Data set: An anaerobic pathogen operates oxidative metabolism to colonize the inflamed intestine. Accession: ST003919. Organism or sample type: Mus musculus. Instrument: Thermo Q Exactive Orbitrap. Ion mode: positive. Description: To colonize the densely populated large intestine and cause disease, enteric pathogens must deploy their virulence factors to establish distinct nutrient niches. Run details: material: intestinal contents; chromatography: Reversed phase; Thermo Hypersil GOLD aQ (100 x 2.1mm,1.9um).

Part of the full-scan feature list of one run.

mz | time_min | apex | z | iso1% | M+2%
384.1877 | 1.41 | 1.1e6 | - | - | -
462.1829 | 1.41 | 1.1e6 | - | - | -
245.6291 | 1.41 | 1.1e6 | - | - | -
276.1555 | 1.41 | 1.0e6 | - | - | -
439.1563 | 1.41 | 1.0e6 | - | - | -
364.1978 | 1.41 | 1.0e6 | - | - | -
242.1135 | 1.41 | 9.7e5 | - | - | -
238.1474 | 1.41 | 9.6e5 | - | - | -
233.1133 | 1.41 | 9.6e5 | - | - | -
370.1972 | 1.41 | 9.5e5 | - | - | -
192.5977 | 1.41 | 9.5e5 | - | - | -
344.7211 | 1.41 | 9.4e5 | - | - | -
250.1110 | 1.41 | 9.2e5 | - | - | -
206.6133 | 1.41 | 8.9e5 | - | - | -
362.1556 | 1.41 | 8.8e5 | - | - | -
273.6658 | 1.41 | 8.6e5 | - | - | -
194.1032 | 1.41 | 8.3e5 | - | - | -
387.1985 | 1.41 | 8.3e5 | - | - | -
166.1208 | 1.41 | 6.4e6 | 2 | 19 | -
289.1393 | 1.41 | 6.2e6 | 1 | 13 | -
140.0343 | 1.41 | 4.8e6 | - | - | -
347.2288 | 1.41 | 4.0e6 | 1 | 13 | -
359.1560 | 1.41 | 2.1e6 | 1 | 21 | -
402.1613 | 1.41 | 1.8e6 | - | - | -
318.1296 | 1.41 | 1.4e6 | - | - | -
102.0551 | 1.41 | 1.2e6 | - | - | -
240.0979 | 1.41 | 1.0e6 | - | - | -
310.1397 | 1.41 | 9.7e5 | - | - | -
327.1299 | 1.41 | 9.7e5 | - | - | -
173.1398 | 1.41 | 9.4e5 | - | - | -
244.6212 | 1.41 | 9.3e5 | - | - | -
431.1408 | 1.41 | 9.1e5 | - | - | -
209.1264 | 1.41 | 9.1e5 | - | - | -
151.0579 | 1.41 | 9.0e5 | - | - | -
416.1411 | 1.41 | 8.7e5 | - | - | -
351.2062 | 1.41 | 8.7e5 | - | - | -
176.0555 | 1.41 | 8.5e5 | - | - | -
300.1191 | 1.41 | 8.5e5 | - | - | -
217.1184 | 1.42 | 4.7e6 | 1 | 12 | -
458.1881 | 1.42 | 3.8e6 | 1 | 21 | -
181.1260 | 1.42 | 3.7e6 | 2 | 17 | -
384.1512 | 1.42 | 3.6e6 | 1 | 16 | -
331.2339 | 1.42 | 3.5e6 | 1 | 16 | -
246.1530 | 1.42 | 3.0e6 | - | - | -
248.1493 | 1.42 | 2.9e6 | - | - | -
361.2444 | 1.42 | 2.4e6 | - | - | -
432.1725 | 1.42 | 2.2e6 | - | - | -
260.1969 | 1.42 | 1.9e6 | - | - | -
222.6446 | 1.42 | 1.8e6 | 2 | 23 | -
283.1289 | 1.42 | 1.6e6 | - | - | -
247.1251 | 1.42 | 1.5e6 | - | - | -
180.1238 | 1.42 | 1.3e6 | - | - | -
288.1555 | 1.42 | 1.2e6 | - | - | -
416.1773 | 1.42 | 1.1e6 | - | - | -
636.1994 | 1.42 | 9.4e5 | - | - | -
294.1004 | 1.42 | 8.3e5 | - | - | -
235.1190 | 1.42 | 5.7e6 | 1 | 13 | -
170.0812 | 1.42 | 2.0e6 | - | - | -
97.0286 | 1.42 | 1.3e6 | - | - | -
85.0289 | 1.42 | 1.1e6 | - | - | -
277.1030 | 1.42 | 8.8e5 | - | - | -
226.1286 | 1.43 | 8.6e6 | 1 | 9 | -
173.1160 | 1.43 | 2.2e6 | - | - | -
208.6345 | 1.43 | 1.4e6 | - | - | -
344.1340 | 1.43 | 1.1e6 | - | - | -
249.1081 | 1.43 | 1.0e6 | - | - | -
163.0602 | 1.43 | 2.2e6 | - | - | -
231.0839 | 1.43 | 1.2e6 | - | - | -
184.0606 | 1.43 | 4.5e6 | 1 | 7 | -
246.1449 | 1.43 | 2.5e6 | 1 | 13 | -
515.2098 | 1.43 | 2.5e6 | 1 | 25 | -
158.0925 | 1.43 | 2.5e6 | - | - | -
238.1550 | 1.43 | 1.8e6 | - | - | -
162.0950 | 1.43 | 8.3e5 | - | - | -
323.1826 | 1.44 | 7.3e6 | 1 | 14 | -
346.0911 | 1.44 | 6.4e6 | 1 | 11 | -
268.0930 | 1.44 | 6.4e6 | 1 | 11 | -
200.1031 | 1.44 | 1.4e6 | - | - | -
541.2731 | 1.44 | 8.9e5 | - | - | -
136.0619 | 1.45 | 1.7e6 | - | - | -
186.1239 | 1.45 | 1.1e6 | - | - | -
309.1668 | 1.45 | 9.9e5 | - | - | -
188.1282 | 1.45 | 8.3e5 | - | - | -
130.0500 | 1.45 | 6.0e6 | 1 | 7 | -
269.1074 | 1.45 | 3.6e6 | - | - | -
560.2311 | 1.45 | 1.6e6 | - | - | -
365.1819 | 1.45 | 1.3e6 | 1 | 19 | -
188.1212 | 1.45 | 1.0e6 | - | - | -
460.1673 | 1.45 | 9.0e5 | - | - | -
188.1157 | 1.46 | 5.3e6 | 2 | 16 | -
144.1020 | 1.46 | 1.3e6 | - | - | -
386.1305 | 1.46 | 1.0e6 | 1 | 19 | -
159.1129 | 1.46 | 3.0e6 | 2 | 20 | -
291.1550 | 1.46 | 1.6e6 | 1 | 15 | -
428.1413 | 1.46 | 1.2e6 | 1 | 18 | -
285.1016 | 1.46 | 1.2e6 | - | - | -
503.2096 | 1.46 | 9.5e5 | - | - | -
204.0868 | 1.47 | 4.7e6 | 1 | 8 | -
317.2183 | 1.47 | 4.1e6 | 1 | 15 | -
219.1341 | 1.47 | 3.8e6 | 1 | 8 | -
148.0969 | 1.47 | 2.7e6 | 1 | 7 | -
375.2238 | 1.47 | 2.5e6 | 1 | 16 | 15
448.2289 | 1.47 | 2.4e6 | 1 | 23 | -
285.6659 | 1.47 | 2.1e6 | 2 | 24 | -
346.1245 | 1.47 | 1.8e6 | 1 | 15 | -
324.1302 | 1.47 | 1.4e6 | 1 | 15 | 12
186.0762 | 1.47 | 1.3e6 | - | - | -
258.0948 | 1.47 | 1.1e6 | - | - | -
250.1110 | 1.47 | 1.0e6 | 2 | 31 | -
545.2203 | 1.47 | 9.7e5 | 1 | 30 | -
404.1776 | 1.47 | 9.3e5 | - | - | -
183.0847 | 1.47 | 4.1e6 | - | - | -
341.1455 | 1.47 | 1.5e6 | 1 | 15 | -
334.1132 | 1.47 | 1.2e6 | 1 | 15 | -
180.1238 | 1.47 | 2.1e6 | 2 | 22 | -
110.0600 | 1.48 | 3.5e6 | - | - | -
180.1364 | 1.48 | 2.4e6 | 2 | 18 | -
362.0859 | 1.48 | 2.2e6 | 1 | 9 | -
359.2400 | 1.48 | 1.5e6 | 1 | 17 | -
362.1556 | 1.48 | 1.3e6 | - | - | -
417.1867 | 1.48 | 2.4e6 | 1 | 22 | -
147.5944 | 1.48 | 2.4e6 | - | - | -
289.1506 | 1.48 | 2.1e6 | 1 | 14 | -
294.1813 | 1.49 | 3.2e6 | 1 | 17 | -
195.1236 | 1.49 | 1.1e6 | 2 | 27 | -
186.1182 | 1.49 | 1.1e6 | 2 | 21 | -
212.1031 | 1.49 | 9.1e5 | - | - | -
245.6473 | 1.49 | 8.9e5 | - | - | -
136.0758 | 1.49 | 8.7e6 | 1 | 9 | -
374.1194 | 1.49 | 4.0e6 | 1 | 18 | -
123.0440 | 1.49 | 3.2e6 | 1 | 7 | -
190.0711 | 1.49 | 3.1e6 | 1 | 8 | -
119.0492 | 1.49 | 1.7e6 | - | - | -
389.2394 | 1.49 | 1.6e6 | 1 | 18 | -
147.0442 | 1.49 | 1.5e6 | - | - | -
570.3247 | 1.49 | 1.4e6 | - | - | -
371.1449 | 1.49 | 1.2e6 | - | - | -
91.0546 | 1.49 | 9.2e5 | - | - | -
555.1935 | 1.49 | 8.5e5 | 1 | 32 | -
269.1608 | 1.50 | 1.9e6 | 1 | 14 | -
401.1667 | 1.50 | 1.8e6 | 1 | 13 | -
566.2081 | 1.50 | 1.1e6 | 1 | 25 | -
247.0926 | 1.50 | 1.5e6 | 1 | 11 | -
402.1607 | 1.51 | 3.1e6 | 1 | 18 | 6
248.1493 | 1.51 | 1.3e6 | 1 | 12 | -
202.1187 | 1.51 | 1.0e6 | - | - | -
205.0708 | 1.51 | 8.7e5 | - | - | -
136.0619 | 1.51 | 4.1e6 | 1 | 5 | -
260.1606 | 1.51 | 2.5e6 | 1 | 12 | -
276.1191 | 1.51 | 1.2e6 | 1 | 14 | -
374.2034 | 1.52 | 1.8e6 | 1 | 14 | -
375.1920 | 1.52 | 1.4e6 | 1 | 26 | -
97.0763 | 1.52 | 8.6e5 | - | - | -
152.0568 | 1.52 | 6.0e6 | 1 | 5 | -
209.1266 | 1.52 | 3.0e6 | - | - | -
375.2237 | 1.52 | 2.3e6 | - | - | -
200.1213 | 1.52 | 2.2e6 | 2 | 19 | -
305.0979 | 1.52 | 9.0e5 | 1 | 18 | -
417.2456 | 1.53 | 2.1e6 | 1 | 23 | -
200.1031 | 1.53 | 2.5e6 | 1 | 10 | -
379.1281 | 1.53 | 1.4e6 | 1 | 12 | -
363.1641 | 1.53 | 1.2e6 | 2 | 32 | -
173.1161 | 1.54 | 9.1e5 | 2 | 16 | -
345.2245 | 1.54 | 8.8e5 | 1 | 19 | -
306.1482 | 1.54 | 1.4e6 | 1 | 13 | -
98.5123 | 1.54 | 9.4e5 | - | - | -
520.1898 | 1.54 | 8.4e5 | 1 | 22 | -
297.1445 | 1.54 | 2.3e6 | 1 | 14 | -
552.1799 | 1.54 | 8.6e5 | 1 | 24 | -
486.2853 | 1.54 | 8.5e5 | 2 | 52 | -
288.1190 | 1.55 | 6.5e6 | 1 | 12 | -
219.1341 | 1.55 | 3.1e6 | 1 | 12 | -
311.1237 | 1.55 | 1.5e6 | 1 | 14 | -
481.2042 | 1.55 | 1.2e6 | 1 | 21 | -
367.1612 | 1.55 | 1.1e6 | 1 | 22 | -
141.0340 | 1.56 | 7.7e6 | 1 | 6 | -
537.1690 | 1.56 | 7.3e6 | 1 | 22 | 4
273.0762 | 1.56 | 6.3e6 | 1 | 12 | -
247.1290 | 1.56 | 4.3e6 | 1 | 11 | -
541.1571 | 1.56 | 2.4e6 | 1 | 24 | -
524.1738 | 1.56 | 2.4e6 | 1 | 20 | -
391.1822 | 1.56 | 1.3e6 | 1 | 18 | -
174.1239 | 1.56 | 1.3e6 | - | - | -
399.1875 | 1.56 | 1.2e6 | - | - | -
501.2304 | 1.56 | 1.1e6 | 1 | 18 | -
291.0699 | 1.56 | 8.6e5 | - | - | -
230.1025 | 1.57 | 3.2e6 | 1 | 11 | -
287.0764 | 1.57 | 9.5e5 | - | - | -
233.1497 | 1.57 | 6.8e6 | 1 | 12 | -
180.1364 | 1.57 | 2.9e6 | 2 | 22 | -
328.1602 | 1.57 | 1.9e6 | 1 | 14 | 6
259.1290 | 1.57 | 1.7e6 | 1 | 14 | -
334.1608 | 1.57 | 1.2e6 | 1 | 20 | -
359.2652 | 1.57 | 1.1e6 | 1 | 21 | -
221.0956 | 1.57 | 9.5e5 | - | - | -
102.1279 | 1.57 | 9.2e5 | - | - | -
377.1667 | 1.58 | 3.4e6 | 1 | 15 | -
440.2253 | 1.59 | 1.6e6 | 1 | 18 | -
283.1402 | 1.59 | 1.1e6 | 1 | 17 | -
172.1082 | 1.59 | 4.9e6 | 1 | 8 | -
304.1504 | 1.59 | 4.6e6 | 1 | 13 | -
215.1393 | 1.60 | 2.0e6 | 1 | 10 | -
121.0648 | 1.61 | 5.2e6 | - | - | -
260.1606 | 1.61 | 4.0e6 | 1 | 12 | -
159.1494 | 1.61 | 2.5e6 | 1 | 9 | -
273.1194 | 1.61 | 8.6e5 | - | - | -
263.1239 | 1.61 | 2.2e6 | 1 | 10 | 11
300.1191 | 1.61 | 1.7e6 | 1 | 14 | -
202.1188 | 1.61 | 1.5e6 | 2 | 16 | -
138.0915 | 1.62 | 9.2e6 | - | - | -
205.1185 | 1.62 | 5.7e6 | 1 | 8 | -
322.1874 | 1.62 | 2.0e6 | 1 | 17 | -
348.1402 | 1.62 | 1.0e6 | 1 | 17 | -
286.1398 | 1.62 | 1.0e6 | 1 | 18 | -
465.2094 | 1.62 | 2.2e6 | 1 | 21 | -
151.0616 | 1.62 | 2.0e6 | 1 | 8 | -
400.2079 | 1.62 | 1.4e6 | 1 | 23 | -
221.0923 | 1.63 | 3.4e6 | 1 | 12 | -
161.5975 | 1.63 | 1.7e6 | 2 | 18 | -
269.1609 | 1.63 | 4.0e6 | 1 | 13 | -
233.1084 | 1.63 | 2.3e6 | 2 | 23 | -
374.1194 | 1.63 | 2.2e6 | 1 | 14 | -
288.1455 | 1.63 | 1.6e6 | - | - | -
306.1660 | 1.63 | 1.1e6 | 1 | 13 | -
152.0568 | 1.64 | 8.1e6 | 1 | 5 | -
268.1041 | 1.64 | 8.0e6 | 1 | 12 | 10
361.1717 | 1.64 | 1.5e6 | 1 | 18 | -
103.0544 | 1.64 | 1.1e6 | - | - | -
503.2097 | 1.64 | 1.7e6 | 1 | 17 | -
359.1561 | 1.64 | 1.6e6 | 1 | 14 | -
376.1715 | 1.64 | 1.0e6 | 1 | 14 | -
223.6524 | 1.64 | 8.7e5 | 2 | 20 | -
362.1557 | 1.64 | 2.1e6 | 1 | 17 | -
337.1063 | 1.64 | 1.5e6 | 1 | 13 | -
411.1510 | 1.64 | 9.9e5 | 1 | 21 | -
393.0340 | 1.64 | 9.6e5 | 1 | 13 | -
208.0718 | 1.64 | 8.3e5 | - | - | -
188.1157 | 1.65 | 2.1e6 | 2 | 18 | -
170.0449 | 1.65 | 8.7e5 | - | - | -
188.0555 | 1.65 | 1.9e6 | 1 | 8 | -
116.1070 | 1.65 | 1.5e6 | - | - | -
247.1290 | 1.66 | 6.5e6 | 1 | 11 | -
271.1401 | 1.66 | 6.1e6 | - | - | -
290.1711 | 1.66 | 5.8e6 | 1 | 13 | -
375.2238 | 1.66 | 2.4e6 | 1 | 22 | -
119.0339 | 1.66 | 2.3e6 | - | - | -
636.2473 | 1.66 | 1.7e6 | 1 | 33 | -
73.0284 | 1.66 | 1.4e6 | - | - | -
239.1027 | 1.66 | 1.4e6 | 1 | 12 | -
213.9798 | 1.66 | 1.3e6 | - | - | -
196.0970 | 1.66 | 9.7e5 | - | - | -
275.0074 | 1.66 | 8.7e5 | - | - | -
227.0663 | 1.66 | 8.3e5 | - | - | -
238.6395 | 1.66 | 2.2e6 | 2 | 25 | -
260.1970 | 1.66 | 2.1e6 | 1 | 11 | -
232.1293 | 1.66 | 2.1e6 | 1 | 11 | -
253.1184 | 1.66 | 1.6e6 | 1 | 14 | -
476.2717 | 1.66 | 1.5e6 | 1 | 23 | -
332.1451 | 1.66 | 1.3e6 | 1 | 20 | -
204.0869 | 1.66 | 9.5e5 | - | - | -
153.0660 | 1.67 | 5.1e6 | - | - | -
246.1450 | 1.67 | 2.6e6 | 1 | 11 | -
294.1548 | 1.67 | 4.1e6 | - | - | -
90.0553 | 1.67 | 1.2e6 | - | - | -
446.1882 | 1.67 | 9.5e5 | - | - | -
266.1864 | 1.67 | 8.5e5 | 1 | 15 | -
132.0656 | 1.68 | 3.0e6 | 1 | 7 | -
232.0453 | 1.68 | 1.2e6 | - | - | -
205.1079 | 1.68 | 1.1e6 | 2 | 21 | -
386.6589 | 1.69 | 2.3e6 | 2 | 32 | -
180.1364 | 1.69 | 1.5e6 | - | - | -
198.0875 | 1.69 | 9.5e5 | - | - | -
428.1413 | 1.70 | 8.7e5 | 1 | 21 | -
153.0660 | 1.70 | 7.7e6 | 1 | 7 | -
233.1497 | 1.70 | 5.7e6 | 1 | 10 | -
290.1346 | 1.70 | 1.9e6 | 1 | 11 | -
545.2203 | 1.70 | 1.4e6 | 1 | 23 | -
137.0459 | 1.71 | 4.6e6 | 1 | 6 | -
276.1554 | 1.71 | 1.3e6 | 1 | 13 | -
257.1131 | 1.71 | 1.3e6 | 1 | 13 | -
302.1346 | 1.71 | 1.1e6 | - | - | -
195.0766 | 1.71 | 1.0e6 | 1 | 12 | -
395.2024 | 1.71 | 8.6e5 | 1 | 22 | -
212.1030 | 1.71 | 3.7e6 | 1 | 11 | -
593.2665 | 1.72 | 1.1e6 | 1 | 28 | -
374.2397 | 1.72 | 4.3e6 | 1 | 18 | -
187.6236 | 1.72 | 3.0e6 | 2 | 20 | -
175.1078 | 1.72 | 1.7e6 | - | - | -
334.1607 | 1.72 | 1.4e6 | - | - | -
371.2288 | 1.72 | 1.2e6 | - | - | -
343.1976 | 1.72 | 1.0e6 | 1 | 18 | -
204.1344 | 1.72 | 9.2e5 | - | - | -
442.2282 | 1.73 | 3.5e6 | 1 | 18 | -
328.1601 | 1.73 | 3.6e6 | 1 | 14 | 4
322.1860 | 1.74 | 5.8e6 | 1 | 17 | -
405.1616 | 1.74 | 4.3e6 | 1 | 15 | -
281.6346 | 1.74 | 1.9e6 | 2 | 34 | -
254.1611 | 1.74 | 1.8e6 | 1 | 12 | -
474.1822 | 1.74 | 9.5e5 | 1 | 17 | -
313.1505 | 1.74 | 8.4e5 | 1 | 20 | -
317.1820 | 1.74 | 8.3e5 | 1 | 16 | -
212.1156 | 1.75 | 1.0e6 | 2 | 31 | -
293.1131 | 1.75 | 8.9e5 | 1 | 20 | -
175.1078 | 1.75 | 7.0e6 | 1 | 7 | -
118.0862 | 1.75 | 2.1e6 | - | - | -
288.2030 | 1.75 | 1.4e6 | 1 | 12 | -
462.1830 | 1.76 | 8.8e6 | 1 | 17 | -
180.1364 | 1.76 | 3.9e6 | 2 | 21 | -
359.2652 | 1.76 | 2.2e6 | 1 | 18 | -
307.8432 | 1.76 | 1.0e6 | 3 | 55 | -
127.0502 | 1.77 | 4.0e6 | 1 | 5 | -
184.0606 | 1.77 | 2.4e6 | 1 | 8 | -
415.1823 | 1.77 | 2.4e6 | 1 | 19 | 5
229.1185 | 1.77 | 1.9e6 | 1 | 11 | -
386.1306 | 1.77 | 1.1e6 | 1 | 14 | -
299.0820 | 1.77 | 1.5e6 | - | - | -
264.1013 | 1.77 | 1.0e6 | 1 | 14 | -
261.1446 | 1.78 | 6.1e6 | 1 | 12 | -
233.1133 | 1.78 | 1.4e6 | 1 | 10 | -
276.1443 | 1.78 | 1.2e6 | 1 | 13 | -
247.1290 | 1.78 | 3.0e6 | 1 | 11 | -
86.0605 | 1.78 | 1.2e6 | - | - | -
249.1380 | 1.79 | 1.3e6 | 3 | 36 | -
446.2610 | 1.79 | 9.9e5 | 1 | 21 | -
223.6343 | 1.80 | 9.9e5 | 2 | 21 | -
294.1547 | 1.80 | 5.5e6 | 1 | 12 | -
292.2020 | 1.80 | 3.2e6 | 1 | 17 | -
260.1606 | 1.80 | 1.9e6 | 1 | 11 | -
285.0830 | 1.80 | 1.3e6 | 1 | 11 | -
147.0442 | 1.80 | 1.2e6 | 1 | 9 | -
388.1350 | 1.80 | 1.2e6 | 1 | 17 | -
146.1653 | 1.80 | 8.7e5 | 1 | 9 | -
465.2745 | 1.82 | 1.4e6 | - | - | -
479.2901 | 1.82 | 8.4e5 | 2 | 48 | -
234.0874 | 1.82 | 1.5e6 | 1 | 12 | -
140.0819 | 1.82 | 3.1e6 | 1 | 6 | -
273.1445 | 1.82 | 8.2e5 | 1 | 14 | -
283.1401 | 1.83 | 2.8e6 | 1 | 13 | -
362.1556 | 1.84 | 2.4e6 | 1 | 17 | -
342.1659 | 1.84 | 1.0e6 | - | - | -
217.1548 | 1.84 | 8.7e5 | - | - | -
169.0608 | 1.84 | 1.2e6 | - | - | -
272.2024 | 1.85 | 5.8e6 | 2 | 26 | -
260.1969 | 1.85 | 3.6e6 | 1 | 11 | -
250.1285 | 1.85 | 1.9e6 | 1 | 12 | -
204.0868 | 1.85 | 1.9e6 | 1 | 9 | -
328.1502 | 1.85 | 8.5e5 | 1 | 22 | -
181.8041 | 1.85 | 8.4e5 | - | - | -
517.2253 | 1.85 | 1.8e6 | 1 | 21 | 10
207.0799 | 1.85 | 1.6e6 | 1 | 11 | -
389.1665 | 1.85 | 1.2e6 | 1 | 22 | -
87.1002 | 1.86 | 3.7e6 | - | - | -
270.1448 | 1.86 | 9.2e5 | - | - | -
188.0918 | 1.86 | 8.3e5 | - | - | -
265.1946 | 1.87 | 3.7e6 | 2 | 40 | -
177.1323 | 1.87 | 2.3e6 | - | - | -
133.0989 | 1.87 | 1.6e6 | - | - | -
376.1713 | 1.87 | 2.0e6 | 1 | 18 | -
334.1607 | 1.88 | 8.7e5 | 1 | 28 | -
347.1561 | 1.88 | 7.5e6 | 1 | 15 | -
87.1002 | 1.88 | 3.5e6 | 1 | 4 | -
228.0503 | 1.90 | 2.5e6 | 1 | 10 | -
472.2822 | 1.90 | 4.8e6 | 2 | 44 | -
307.1222 | 1.90 | 1.2e6 | - | - | -
387.2713 | 1.90 | 1.2e6 | - | - | -
259.0925 | 1.91 | 8.8e5 | - | - | -
212.1030 | 1.91 | 2.8e6 | 1 | 11 | -
333.1767 | 1.91 | 1.1e6 | 1 | 18 | -
194.1395 | 1.92 | 1.9e6 | - | - | -
127.0502 | 1.92 | 8.5e5 | - | - | -
159.1493 | 1.92 | 1.4e6 | 1 | 10 | -
133.1053 | 1.93 | 5.6e6 | - | - | -
388.2553 | 1.93 | 8.9e5 | - | - | -
410.1669 | 1.93 | 2.1e6 | 1 | 21 | -
273.1444 | 1.93 | 1.1e6 | 1 | 11 | -
215.1392 | 1.93 | 7.2e6 | - | - | -
203.1392 | 1.93 | 6.2e6 | 1 | 10 | -
224.0779 | 1.93 | 6.0e6 | - | - | -
298.1146 | 1.93 | 5.5e6 | 1 | 12 | -
230.1374 | 1.95 | 1.3e6 | 2 | 20 | -
111.0916 | 1.95 | 1.0e6 | 1 | 8 | -
215.1391 | 1.95 | 9.1e6 | 1 | 10 | 1
118.0862 | 1.95 | 2.0e6 | - | - | -
398.1557 | 1.95 | 1.2e6 | 1 | 20 | -
261.1445 | 1.96 | 4.7e6 | 1 | 12 | -
285.1556 | 1.96 | 1.7e6 | - | - | -
151.0966 | 1.96 | 1.5e6 | - | - | -
228.1707 | 1.96 | 2.1e6 | 1 | 12 | -
288.2029 | 1.97 | 1.2e6 | 1 | 14 | -
374.1976 | 1.98 | 1.5e6 | 2 | 36 | -
151.0966 | 1.98 | 4.6e6 | 1 | 7 | -
168.1231 | 1.98 | 2.5e6 | 1 | 6 | -
173.0786 | 1.98 | 9.7e5 | 1 | 8 | -
98.5122 | 1.98 | 9.5e5 | - | - | -
285.2787 | 1.98 | 8.6e5 | - | - | -
325.6713 | 1.99 | 1.3e6 | 2 | 32 | -
150.0551 | 1.99 | 8.3e5 | 1 | 11 | -
275.1237 | 2.00 | 1.0e6 | 1 | 15 | -
269.1132 | 2.00 | 1.3e6 | 1 | 14 | 5
419.1772 | 2.00 | 8.5e5 | 1 | 17 | -
